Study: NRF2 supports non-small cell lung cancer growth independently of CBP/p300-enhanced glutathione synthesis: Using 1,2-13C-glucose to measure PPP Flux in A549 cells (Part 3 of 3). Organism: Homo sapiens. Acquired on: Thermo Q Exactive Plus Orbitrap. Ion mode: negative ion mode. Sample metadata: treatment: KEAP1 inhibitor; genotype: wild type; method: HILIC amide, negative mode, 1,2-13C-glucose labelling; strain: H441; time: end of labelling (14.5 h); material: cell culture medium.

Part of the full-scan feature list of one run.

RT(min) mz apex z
2.33 201.077 1.1e5 -
2.33 119.060 1.1e5 -
2.33 214.073 1.0e5 -
2.33 203.093 9.9e4 -
2.33 117.045 9.6e4 -
2.33 164.082 9.5e4 -
2.33 257.819 2.1e5 -
2.33 197.807 1.1e5 -
2.34 169.876 1.4e5 -
2.34 213.879 1.3e5 -
2.35 119.034 8.2e5 -
2.35 249.100 2.2e5 -
2.36 132.056 8.7e5 -
2.36 130.040 5.7e5 -
2.36 122.035 2.6e5 -
2.38 112.050 2.5e5 -
2.39 248.846 2.1e5 -
2.40 127.000 5.1e5 -
2.41 66.008 6.6e5 -
2.41 68.013 4.8e5 -
2.41 90.008 3.5e5 -
2.41 104.024 2.3e5 -
2.41 93.008 1.5e5 -
2.41 93.019 1.4e5 -
2.41 67.029 1.3e5 -
2.42 132.056 1.5e6 -
2.42 130.040 1.4e6 1
2.42 107.043 1.2e6 -
2.42 120.055 1.1e6 -
2.42 131.035 1.0e6 -
2.42 157.051 1.0e6 -
2.42 171.067 8.1e5 -
2.42 118.040 8.0e5 1
2.42 133.051 7.7e5 -
2.42 105.045 6.7e5 -
2.42 159.067 6.5e5 1
2.42 186.078 6.1e5 -
2.42 116.024 5.7e5 -
2.42 122.035 4.8e5 -
2.42 134.035 4.6e5 -
2.42 147.066 4.5e5 -
2.42 150.066 4.4e5 -
2.42 144.056 4.1e5 -
2.42 172.062 3.6e5 -
2.42 198.078 3.5e5 1
2.42 96.055 3.5e5 -
2.42 173.082 2.9e5 -
2.42 183.067 2.9e5 -
2.42 97.039 2.7e5 -
2.42 225.089 2.6e5 -
2.42 161.082 2.5e5 -
2.42 184.062 2.4e5 -
2.42 210.078 2.4e5 -
2.42 249.100 2.3e5 -
2.42 156.056 2.2e5 -
2.42 142.040 2.2e5 -
2.42 200.093 2.1e5 -
2.42 205.072 2.1e5 -
2.42 169.876 1.7e5 -
2.42 212.094 1.7e5 -
2.42 155.035 1.7e5 -
2.42 89.013 1.6e5 -
2.42 160.062 1.5e5 -
2.42 158.046 1.5e5 -
2.42 143.035 1.4e5 -
2.42 169.051 1.4e5 -
2.42 160.051 1.4e5 -
2.42 237.089 1.3e5 -
2.42 196.062 1.3e5 -
2.42 165.077 1.3e5 -
2.42 174.066 1.2e5 -
2.42 119.060 1.1e5 -
2.42 228.089 1.1e5 -
2.42 201.077 1.0e5 -
2.42 170.046 1.0e5 -
2.42 180.077 9.9e4 -
2.42 216.981 1.5e5 -
2.43 186.113 1.5e6 1
2.44 90.008 3.0e5 -
2.44 184.062 2.1e5 -
2.44 155.035 1.7e5 -
2.44 237.089 1.2e5 -
2.44 115.029 1.1e5 -
2.44 214.073 1.1e5 -
2.44 223.073 1.1e5 -
2.44 224.093 9.7e4 -
2.45 255.822 1.8e5 -
2.45 257.819 1.3e5 -
2.46 66.008 1.8e5 -
2.47 101.023 4.1e5 -
2.47 248.845 1.8e5 -
2.47 134.894 8.7e5 -
2.47 106.004 1.0e5 -
2.48 109.039 1.4e6 -
2.50 107.043 9.9e5 -
2.50 134.894 9.9e5 -
2.50 130.040 9.6e5 1
2.50 92.024 7.7e5 1
2.50 157.051 6.8e5 -
2.50 105.045 5.5e5 -
2.50 116.024 4.2e5 -
2.50 134.035 4.0e5 -
2.50 107.024 2.9e5 -
2.50 90.008 2.7e5 -
2.50 149.046 2.0e5 -
2.50 108.019 2.0e5 -
2.50 184.062 1.9e5 -
2.50 156.056 1.6e5 -
2.50 185.082 1.5e5 -
2.50 190.073 1.4e5 -
2.50 65.997 1.3e5 -
2.50 117.020 1.3e5 -
2.50 93.008 1.2e5 -
2.50 158.046 1.2e5 -
2.50 164.046 1.2e5 -
2.50 160.051 1.2e5 -
2.50 89.013 1.1e5 -
2.50 67.029 1.1e5 -
2.50 81.044 1.1e5 -
2.50 139.050 1.0e5 -
2.50 196.062 1.0e5 -
2.50 174.078 9.8e4 -
2.50 125.034 9.7e4 -
2.50 124.050 1.3e6 1
2.50 145.051 1.3e6 -
2.50 131.035 7.1e5 -
2.50 163.062 6.2e5 1
2.50 136.050 6.1e5 -
2.50 148.051 5.4e5 -
2.50 68.013 5.2e5 -
2.50 122.035 5.0e5 -
2.50 110.035 4.5e5 -
2.50 97.039 4.2e5 -
2.50 95.024 3.6e5 -
2.50 134.071 3.3e5 -
2.50 104.024 2.8e5 -
2.50 175.062 2.8e5 -
2.50 146.071 2.5e5 -
2.50 189.077 2.5e5 -
2.50 108.055 2.3e5 -
2.50 177.077 2.2e5 -
2.50 121.040 2.2e5 -
2.50 161.082 2.2e5 -
2.50 162.066 2.2e5 -
2.50 202.073 1.8e5 -
2.50 106.075 1.7e5 -
2.50 210.078 1.6e5 -
2.50 178.061 1.6e5 -
2.50 142.040 1.6e5 -
2.50 161.046 1.5e5 -
2.50 183.067 1.5e5 -
2.50 212.094 1.3e5 -
2.50 192.077 1.2e5 -
2.50 110.043 1.2e5 -
2.50 80.024 1.1e5 -
2.50 173.045 1.1e5 -
2.50 216.088 1.1e5 -
2.50 155.035 1.1e5 -
2.50 115.050 1.0e5 -
2.50 193.072 9.9e4 -
2.50 203.093 9.8e4 -
2.50 133.059 9.7e4 -
2.50 94.040 9.7e4 -
2.50 158.071 9.6e4 -
2.51 119.034 1.4e6 -
2.51 117.927 6.7e5 -
2.51 173.003 5.9e5 -
2.51 135.894 5.8e5 -
2.51 130.956 3.8e5 -
2.51 303.013 3.5e5 -
2.51 167.836 3.4e5 -
2.51 169.833 3.3e5 -
2.51 92.927 2.8e5 -
2.51 132.899 2.6e5 -
2.51 249.100 2.4e5 -
2.51 175.000 2.3e5 -
2.51 255.822 2.0e5 -
2.51 94.924 1.9e5 -
2.51 171.831 1.9e5 -
2.51 137.891 1.7e5 -
2.51 257.819 1.5e5 -
2.51 116.971 1.4e5 -
2.51 176.842 1.3e5 -
2.51 153.867 1.3e5 -
2.51 305.010 1.2e5 -
2.51 155.865 1.0e5 -
2.52 213.879 1.4e5 -
2.52 119.034 1.4e6 -
2.52 101.023 1.1e6 -
2.53 248.846 2.8e5 -
2.53 187.060 2.5e5 -
2.55 119.016 9.5e5 -
2.55 116.933 2.1e5 -
2.56 101.023 9.7e5 -
2.56 249.100 2.3e5 -
2.56 62.003 1.4e5 -
2.57 134.893 1.1e6 -
2.58 132.056 8.6e5 -
2.58 124.050 7.6e5 -
2.58 92.024 7.0e5 -
2.58 130.040 7.0e5 -
2.58 68.013 6.5e5 -
2.58 118.040 5.5e5 -
2.58 116.024 5.0e5 -
2.58 131.035 5.0e5 -
2.58 148.051 4.9e5 -
2.58 97.039 4.7e5 -
2.58 157.051 4.5e5 1
2.58 104.024 3.6e5 -
2.58 107.024 3.3e5 -
2.58 147.067 3.1e5 -
2.58 146.071 2.1e5 -
2.58 65.997 2.0e5 -
2.58 189.077 1.9e5 -
2.58 178.061 1.8e5 -
2.58 177.077 1.8e5 -
2.58 121.040 1.5e5 -
2.58 67.029 1.4e5 -
2.58 161.046 1.4e5 -
2.58 92.032 1.3e5 -
2.59 107.035 8.7e5 -
2.59 159.067 3.7e5 -
2.59 150.066 2.7e5 -
2.59 144.056 2.0e5 -
2.59 172.062 1.9e5 -
2.59 162.066 1.6e5 -
2.59 210.078 1.3e5 -
2.60 157.036 7.5e5 1
2.60 134.046 3.6e5 -
2.60 169.876 2.3e5 -
2.60 215.023 1.8e5 -
2.60 242.043 1.2e5 -
2.61 112.984 3.9e5 -
2.61 90.008 2.2e5 -
2.61 89.013 1.1e5 -
2.61 184.062 1.1e5 -
2.62 357.061 2.0e5 1
2.62 117.927 9.9e5 -
2.62 135.970 5.6e5 -
2.62 169.876 2.7e5 -
2.62 248.847 2.4e5 -
2.62 181.071 1.4e5 -
2.63 60.001 1.4e5 -
2.64 116.933 2.1e5 -
2.64 121.051 1.0e5 -
2.65 91.029 8.7e5 -
2.65 249.100 2.3e5 -
2.65 300.181 1.8e5 -
2.66 60.031 1.4e5 -
2.66 109.039 1.3e6 -
2.66 107.035 8.1e5 -
2.66 145.051 7.4e5 -
2.66 132.055 7.0e5 -
2.66 107.043 6.0e5 -
2.66 130.040 5.4e5 -
2.66 120.055 5.0e5 -
2.66 118.040 4.6e5 -
2.66 68.013 4.6e5 -
2.66 131.035 4.0e5 -
2.66 105.045 4.0e5 -
2.66 136.050 3.9e5 -
2.66 157.051 3.8e5 -
2.66 133.051 3.5e5 -
2.66 148.050 3.4e5 -
2.66 147.066 3.1e5 -
2.66 122.035 3.0e5 -
2.66 186.078 2.9e5 -
2.66 121.051 2.5e5 -
2.66 150.066 2.3e5 -
2.66 175.062 2.1e5 -
2.66 107.024 2.0e5 -
2.66 104.024 1.9e5 -
2.66 138.066 1.8e5 -
2.66 60.019 1.7e5 -
2.66 172.062 1.5e5 -
2.66 108.019 1.4e5 -
2.66 164.046 1.1e5 -
2.67 117.927 1.3e6 -
2.67 136.059 5.0e5 -
2.68 169.876 2.1e5 -
2.68 90.008 1.3e5 -
2.69 107.035 4.0e5 -
2.69 132.056 3.9e5 -
2.69 145.051 2.9e5 -
2.69 130.040 2.9e5 -
2.69 159.066 1.8e5 -
2.69 148.050 1.8e5 -
2.69 131.035 1.6e5 -
2.71 61.019 1.6e5 -
2.71 134.893 9.3e5 -
2.71 159.938 2.2e5 -
2.71 214.021 1.2e5 -
2.71 125.899 9.9e4 -
2.72 151.025 1.2e6 1
2.72 137.009 1.0e5 -
2.72 325.089 3.9e5 1
2.72 248.847 2.9e5 -
2.72 171.138 2.8e5 -
2.72 298.070 2.2e5 1
2.72 134.071 1.4e5 -
2.73 135.970 6.8e5 -
2.73 118.926 4.1e5 -
2.73 129.091 3.0e5 -
2.73 103.039 2.6e5 -
2.73 288.909 2.1e5 -
2.73 311.169 1.5e5 -
2.73 192.883 1.2e5 -
2.73 60.001 1.1e5 -
2.73 215.067 3.5e5 1
2.73 249.100 2.6e5 -
2.73 125.899 1.2e5 -
2.74 109.039 1.2e6 -
2.74 107.024 6.2e5 -
2.74 124.050 6.0e5 -
2.74 136.050 5.4e5 -
2.74 122.035 5.2e5 -
2.74 95.024 5.0e5 -
2.74 97.039 5.0e5 -
2.74 111.019 4.8e5 -
2.74 148.051 4.7e5 -
2.74 92.024 4.5e5 -
2.74 134.035 3.7e5 -
2.74 130.040 3.7e5 -
2.74 96.008 3.5e5 -
2.74 163.062 3.3e5 -
2.74 125.034 3.2e5 -
2.74 121.040 3.2e5 -
2.74 114.018 2.9e5 -
2.74 66.008 2.7e5 -
2.74 178.061 2.5e5 -
2.74 105.045 2.4e5 -
2.74 108.019 2.3e5 -
2.74 150.066 2.2e5 -
2.74 75.007 2.2e5 -
2.74 99.019 2.2e5 -
2.74 113.034 2.1e5 -
2.74 65.997 2.0e5 -
2.74 161.046 1.9e5 -
2.74 164.046 1.9e5 -
2.74 152.045 1.8e5 -
2.74 121.051 1.8e5 -
2.74 138.030 1.6e5 -
2.74 110.023 1.5e5 -
2.74 86.023 1.5e5 -
2.74 140.045 1.5e5 -
2.74 162.066 1.3e5 -
2.74 93.008 1.3e5 -
2.74 139.014 1.2e5 -
2.74 126.030 1.2e5 -
2.74 94.028 1.1e5 -
2.74 127.050 1.1e5 -
2.74 92.032 9.6e4 -
2.74 107.035 6.2e5 -
2.74 132.056 6.0e5 -
2.74 145.051 5.2e5 -
2.74 120.055 4.3e5 -
2.74 118.040 3.7e5 -
2.74 110.035 3.7e5 -
2.74 171.066 3.0e5 -
2.74 157.051 2.9e5 -
2.74 133.051 2.7e5 -
2.74 131.035 2.5e5 -
2.74 173.082 1.7e5 -
2.74 172.062 1.5e5 -
2.75 99.924 1.7e5 -
2.75 210.931 9.1e5 -
2.75 136.890 8.3e5 -
2.75 160.934 2.8e5 -
2.75 135.894 2.6e5 -
2.75 169.833 1.9e5 -
2.75 167.836 1.7e5 -
2.75 60.031 1.4e5 -
2.75 125.899 1.2e5 -
2.75 92.927 1.2e5 -
2.75 169.122 1.1e5 -
2.75 211.931 1.0e5 -
2.75 305.010 9.6e4 -
2.75 197.154 9.5e4 -
2.76 90.008 2.0e5 -
2.77 109.039 1.1e6 -
2.77 145.051 6.1e5 -
2.77 107.035 5.8e5 -
2.77 130.040 5.7e5 -
2.77 68.013 5.1e5 -
2.77 132.056 4.8e5 -
2.77 92.024 4.5e5 -
2.77 120.055 4.5e5 -
2.77 136.050 4.4e5 -
2.77 118.040 3.9e5 -
2.77 163.062 3.6e5 -
2.77 97.039 3.5e5 -
2.77 131.035 3.1e5 -
2.77 105.045 3.0e5 -
2.77 122.035 3.0e5 -
2.77 134.035 2.7e5 -
2.77 107.024 2.7e5 -
2.77 172.097 2.1e5 -
2.77 133.051 2.0e5 -
2.77 138.066 1.6e5 -
2.77 121.051 1.4e5 -
